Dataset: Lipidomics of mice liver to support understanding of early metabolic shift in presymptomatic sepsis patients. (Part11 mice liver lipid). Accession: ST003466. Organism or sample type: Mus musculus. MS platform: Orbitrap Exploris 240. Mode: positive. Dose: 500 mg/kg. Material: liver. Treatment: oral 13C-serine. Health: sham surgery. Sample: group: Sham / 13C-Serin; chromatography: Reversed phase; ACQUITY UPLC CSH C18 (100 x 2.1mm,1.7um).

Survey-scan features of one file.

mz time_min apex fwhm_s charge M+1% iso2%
842.617 13.18 6.7e5 4 - - -
1082.301 13.18 6.6e5 3 - - -
876.642 13.18 6.3e5 6 - - -
526.432 13.18 5.1e5 20 - - -
1045.204 13.18 4.8e5 4 - - -
761.990 13.18 4.8e5 5 - - -
570.458 13.18 3.9e5 20 - - -
468.389 13.18 3.3e5 14 - - -
556.442 13.18 3.0e5 8 - - -
758.056 13.19 1.3e6 3 - - -
774.568 13.19 1.3e6 9 - - -
801.589 13.19 1.1e6 13 - - -
721.199 13.19 1.0e6 2 - - -
1099.318 13.19 9.1e5 3 - - -
810.970 13.19 9.0e5 6 - - -
778.197 13.19 8.6e5 6 - - -
788.955 13.19 8.1e5 9 - - -
796.209 13.19 8.0e5 5 - - -
765.437 13.19 7.7e5 6 - - -
772.068 13.19 5.9e5 8 - - -
741.043 13.19 5.7e5 5 - - -
798.258 13.19 4.7e5 14 - - -
755.055 13.19 4.3e5 9 - - -
227.449 13.19 3.8e5 5 - - -
742.547 13.19 3.5e5 5 - - -
709.499 13.20 1.4e6 3 - - -
803.590 13.20 1.4e6 5 - - -
817.605 13.20 1.1e6 9 2 73 -
798.211 13.20 1.0e6 5 - - -
765.063 13.20 9.9e5 5 - - -
771.468 13.20 9.0e5 5 - - -
727.543 13.20 8.2e5 9 - - -
763.563 13.20 8.2e5 6 - - -
371.240 13.20 7.7e5 8 - - -
643.485 13.20 7.5e5 3 - - -
764.894 13.20 7.5e5 7 - - -
762.561 13.20 6.7e5 7 - - -
776.195 13.20 6.6e5 10 - - -
586.520 13.20 6.1e5 3 - - -
791.582 13.20 6.0e5 7 - - -
